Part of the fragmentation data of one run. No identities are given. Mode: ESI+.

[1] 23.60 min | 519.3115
strong (>30%): 501.320 502.318
medium (5-30%): 191.103 303.193 329.174 347.177 499.302 500.294 503.329
weak (<5%): 219.059 237.094 304.189

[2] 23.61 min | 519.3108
strong (>30%): 501.317 502.322
medium (5-30%): 329.174 499.303 503.320
weak (<5%): 218.078 303.199 330.171 347.183 500.311

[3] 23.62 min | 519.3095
strong (>30%): 501.322 502.329
medium (5-30%): 219.061 303.184 329.176 347.185 503.329
weak (<5%): 237.076

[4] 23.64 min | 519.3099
strong (>30%): 501.317 502.320
medium (5-30%): 329.183 347.187 503.310
weak (<5%): 219.061 303.218 345.161 499.284 500.313

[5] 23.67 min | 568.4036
strong (>30%): 93.071 119.087 121.099 133.100 135.116 145.102 147.114 157.103 171.117 173.132 175.148 185.132 187.144 197.132 199.146 209.132 211.150 338.259 339.263 430.317 476.358 477.370

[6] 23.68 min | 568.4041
strong (>30%): 119.085 121.100 133.099 135.116 145.101 147.118 159.115 171.114 173.134 175.147 185.132 197.131 199.148 209.132 338.259 476.361 477.365
medium (5-30%): 93.069 107.087 132.093 225.166 339.275

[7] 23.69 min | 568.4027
strong (>30%): 109.103 119.086 121.101 133.101 135.116 145.101 147.117 157.100 171.116 173.132 175.149 185.135 197.130 209.133 211.144 217.159 338.260 339.261 430.320 476.363 477.362
medium (5-30%): 187.149

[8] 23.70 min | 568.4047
strong (>30%): 119.086 121.101 133.100 145.101 157.099 159.115 173.134 175.148 197.130 209.132 338.259 430.315 476.362
medium (5-30%): 93.070 107.086 109.099 135.116 171.115 185.134 191.141 211.146 339.266

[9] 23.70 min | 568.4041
strong (>30%): 95.083 109.103 119.086 121.102 133.100 135.116 145.102 157.101 159.121 171.115 173.132 175.148 185.134 187.147 209.131 211.148 338.257 339.258 430.331 476.360
medium (5-30%): 147.116 197.132

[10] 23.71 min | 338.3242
strong (>30%): 69.071 71.084 81.067 83.086 95.088 97.101 100.077 109.099 111.079 111.117 114.091 121.100 135.116
medium (5-30%): 67.054 85.099 93.069 97.065 107.087 125.094 128.107 149.134 163.153

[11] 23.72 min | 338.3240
strong (>30%): 69.070 83.086 95.086 97.102 100.076 111.118 114.090 135.117
medium (5-30%): 67.054 71.085 81.069 85.102 86.059 93.070 97.062 107.085 109.101 111.081 121.100 125.095 128.109 139.112

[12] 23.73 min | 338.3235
strong (>30%): 69.070 71.084 81.070 83.086 85.102 95.085 97.101 100.076 111.082 111.117 114.092
medium (5-30%): 67.055 79.052 93.070 97.067 107.085 109.101 121.103 123.120 128.107 135.117 149.134

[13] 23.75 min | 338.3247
strong (>30%): 69.070 71.086 81.071 83.085 95.085 97.066 97.101 100.075 111.116 114.090
medium (5-30%): 67.053 85.100 86.059 93.070 107.084 109.099 111.078 121.101 125.092 128.105 135.120 149.130

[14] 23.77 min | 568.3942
strong (>30%): 93.071 119.084 121.101 133.101 135.117 145.101 147.116 157.100 159.115 171.118 173.131 175.146 185.130 187.149 191.144 197.133 211.152 338.262 430.329 476.371 477.365
medium (5-30%): 107.084

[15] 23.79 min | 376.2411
strong (>30%): 209.122 209.161 292.187 292.251 293.195 301.085 302.185

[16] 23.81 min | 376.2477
strong (>30%): 143.092 209.130 292.199 293.189 302.185 358.234
medium (5-30%): 275.165

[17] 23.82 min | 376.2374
strong (>30%): 209.124 292.198 293.182 302.184 303.184
medium (5-30%): 275.167 294.225

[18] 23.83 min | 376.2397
strong (>30%): 209.128 292.201 293.189 293.223 302.188
medium (5-30%): 136.085

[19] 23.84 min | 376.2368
strong (>30%): 293.186 302.178
medium (5-30%): 191.152 292.290

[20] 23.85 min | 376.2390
strong (>30%): 97.135 209.143 219.133 275.179 292.244 293.183 302.187

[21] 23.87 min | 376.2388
strong (>30%): 209.125 219.146 292.200 293.191 294.215 302.191 303.182 358.260

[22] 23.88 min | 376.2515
strong (>30%): 209.129 275.179 285.238 292.207 293.198 302.190 303.176

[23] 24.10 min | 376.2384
strong (>30%): 81.069 105.070 107.089 109.112 133.101 136.119 159.115 161.099 292.206 293.192 302.186 303.202

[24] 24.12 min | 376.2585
strong (>30%): 376.259
medium (5-30%): 93.070 95.088 105.070 106.085 107.085 120.087 121.101 145.099 146.137 159.112 177.158 199.144 209.127 292.199 293.185 302.183
weak (<5%): 374.203

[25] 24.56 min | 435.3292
strong (>30%): 179.108
medium (5-30%): 91.057 93.071 107.087 121.065 133.100 135.121 137.054 137.080 161.093 180.104

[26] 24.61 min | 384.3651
strong (>30%): 62.060
medium (5-30%): 71.086 83.083 85.100 95.085 109.099 151.154 366.372 367.355 368.349

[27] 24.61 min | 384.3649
strong (>30%): 62.060 367.361
medium (5-30%): 63.062 67.052 71.084 83.085 85.099 95.084 97.099 109.099 111.116 123.114 366.371 368.369
weak (<5%): 327.098

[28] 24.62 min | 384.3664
strong (>30%): 62.060 367.364
medium (5-30%): 67.055 71.083 81.068 85.101 95.086 109.103 123.115 366.383 368.365
weak (<5%): 69.070 83.086 83.113 99.116

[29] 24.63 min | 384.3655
strong (>30%): 62.060
medium (5-30%): 67.054 71.085 81.070 83.087 85.099 95.085 97.101 109.101 111.122 123.113 366.370 367.358
weak (<5%): 57.068 99.115 113.133 368.359 368.403

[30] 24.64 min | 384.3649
strong (>30%): 62.060
medium (5-30%): 63.062 71.085 81.069 83.084 85.102 95.086 97.102 99.116 109.100 366.375 367.361 368.361
weak (<5%): 67.057 69.069 82.072 96.087 123.119 137.128 305.314

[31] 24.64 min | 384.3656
strong (>30%): 62.060 367.353
medium (5-30%): 67.056 69.068 71.086 81.069 83.084 85.103 95.086 97.102 109.101 111.115 366.377 368.366
weak (<5%): 63.067 99.114 113.136 123.119 137.134 369.358

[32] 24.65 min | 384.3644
strong (>30%): 62.060
medium (5-30%): 67.053 71.085 81.071 83.085 85.102 95.085 97.100 109.101 366.371 367.354
weak (<5%): 63.069 93.069 96.087 99.119 111.114 113.132 123.118 137.128 151.146 368.359 369.365

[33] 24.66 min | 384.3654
strong (>30%): 62.060
medium (5-30%): 63.065 67.055 71.085 81.070 83.085 85.101 95.085 97.103 99.116 109.105 123.115 366.373 367.359 368.363
weak (<5%): 69.079 72.089 111.115 113.134 127.146 137.132 305.309

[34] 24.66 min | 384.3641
strong (>30%): 62.060
medium (5-30%): 67.055 71.086 81.069 85.102 95.085 97.098 109.103 366.373 367.361 368.364
weak (<5%): 57.068 69.070 83.085 96.089 99.120 111.120 113.131 123.115 125.124 137.132 305.303

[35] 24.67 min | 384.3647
strong (>30%): 62.060
medium (5-30%): 67.054 71.087 83.087 85.101 95.086 97.100 109.101 123.117 366.367 367.356 368.355
weak (<5%): 63.064 69.071 81.072 86.102 96.087 99.117 111.120 127.018 137.130 138.166

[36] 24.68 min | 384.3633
strong (>30%): 62.061 71.086
medium (5-30%): 81.069 83.084 85.101 95.088 97.100 109.103 366.370 367.359 368.355
weak (<5%): 67.056 69.069 72.089 84.087 85.991 99.115 110.100 123.124 152.147

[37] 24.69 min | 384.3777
strong (>30%): 62.060 367.351
medium (5-30%): 69.069 71.085 81.070 83.086 85.101 95.085 97.104 366.370 366.424 368.354 384.380
weak (<5%): 62.093 99.120 110.110 113.134 127.146 137.132 193.194 249.250 323.344

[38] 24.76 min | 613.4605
strong (>30%): 79.054 81.068 83.081 145.100 161.130 202.162 227.174 231.215 259.203 261.224 277.217 333.243 335.259 337.285 338.285 339.327 349.289 501.412 517.390 595.467

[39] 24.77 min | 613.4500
strong (>30%): 123.118 259.206 279.310 327.262 333.245 335.254 337.271 338.266 595.476
medium (5-30%): 67.052 121.099 147.081 163.147 187.142 189.165 213.170 261.224 297.185

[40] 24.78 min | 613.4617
strong (>30%): 95.086 109.094 123.107 161.132 177.168 191.184 241.203 259.207 261.219 271.209 333.241 335.257 337.271 387.330 422.310 503.367 517.433 595.465

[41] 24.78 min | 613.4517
strong (>30%): 67.054 83.084 97.101 133.106 149.128 153.119 161.126 217.185 259.203 261.216 283.227 333.242 335.264 336.258 337.272 443.345 493.399 503.345 503.437 595.466 595.525 596.449

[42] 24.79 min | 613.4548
strong (>30%): 81.078 93.067 95.087 123.113 147.113 241.196 255.189 259.203 261.223 277.273 317.278 333.241 335.254 337.267 503.367 521.406 595.456
medium (5-30%): 109.089 124.090 177.175 595.584 596.489

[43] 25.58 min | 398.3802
strong (>30%): 62.065 85.117

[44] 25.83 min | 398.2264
strong (>30%): 398.242
weak (<5%): 398.398

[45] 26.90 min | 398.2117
strong (>30%): 370.139

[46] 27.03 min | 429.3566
strong (>30%): 165.092
medium (5-30%): 71.083 81.070 139.088 149.090 163.119 166.095 175.112 177.091 191.107 201.126 205.126 219.137 229.220 233.153 247.165 275.202 285.224 289.252

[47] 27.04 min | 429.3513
strong (>30%): 165.090
medium (5-30%): 69.069 85.100 95.088 149.091 163.112 166.095 175.110 177.088 177.150 180.814 191.103 201.146 203.168 205.120 206.126 215.132 219.132 233.149 261.187 303.228 401.335

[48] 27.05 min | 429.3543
strong (>30%): 165.091
medium (5-30%): 71.086 95.084 99.122 139.098 149.097 163.110 164.121 166.093 175.114 177.089 191.103 205.121 219.138 233.156 234.158 275.220 276.318 289.214 373.351
weak (<5%): 84.103 109.100

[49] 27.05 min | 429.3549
strong (>30%): 165.091
medium (5-30%): 71.086 81.070 85.100 149.099 163.114 166.092 173.165 177.090 189.121 191.106 205.121 219.135 233.143 289.207 303.241 359.283
weak (<5%): 109.101 139.072 164.082 276.220 411.371

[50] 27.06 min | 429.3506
strong (>30%): 165.093
medium (5-30%): 81.066 83.086 95.084 109.100 137.094 149.100 163.111 166.093 177.087 191.105 201.126 205.124 219.135 233.156 247.169 261.183 303.231
weak (<5%): 71.088 96.088 215.153 317.247

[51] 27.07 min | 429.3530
strong (>30%): 165.090
medium (5-30%): 71.084 85.099 95.084 149.096 163.110 166.093 177.093 191.106 205.124 206.120 219.137 233.151 373.315
weak (<5%): 72.095 164.083 201.130 247.178 249.195 261.183 289.209 303.273

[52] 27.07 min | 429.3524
strong (>30%): 165.092
medium (5-30%): 71.087 85.100 149.093 163.111 166.097 177.089 187.129 191.103 205.125 215.152 233.154 261.184
weak (<5%): 95.086 139.082 192.108 201.123 219.138 247.198 275.193 289.222 373.289

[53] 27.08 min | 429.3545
strong (>30%): 165.092
medium (5-30%): 71.085 81.068 85.105 95.084 99.118 149.102 163.112 164.085 166.094 177.092 191.107 205.116 219.140 233.154
weak (<5%): 86.102 97.103 109.093 145.113 289.272 303.233 411.364

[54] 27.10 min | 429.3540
strong (>30%): 165.092
medium (5-30%): 71.088 83.083 85.102 149.098 163.112 166.093 175.104 177.091 191.107 205.121 219.135 233.152 275.197
weak (<5%): 97.099 201.120 206.129 285.217 303.237 317.245 373.304 411.363

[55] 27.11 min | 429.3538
strong (>30%): 165.091
medium (5-30%): 71.086 81.069 83.083 149.097 163.112 166.094 177.091 191.102 192.106 205.124 219.142 289.215 401.329
weak (<5%): 69.069 95.086 97.099 175.117 247.169 275.204 303.234 412.405

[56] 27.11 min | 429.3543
strong (>30%): 165.091
medium (5-30%): 69.077 71.086 85.101 95.087 149.096 163.113 166.091 177.089 191.107 205.120 219.138 247.165 303.229
weak (<5%): 67.053 97.098 139.080 164.087 164.114 219.172 261.203 289.220

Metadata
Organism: Eremophila lehmanniana
Acquired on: micrOTOF-Q II
Material: leaf extract
Setting: southwestern temperate
Phylogenetic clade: h14
Data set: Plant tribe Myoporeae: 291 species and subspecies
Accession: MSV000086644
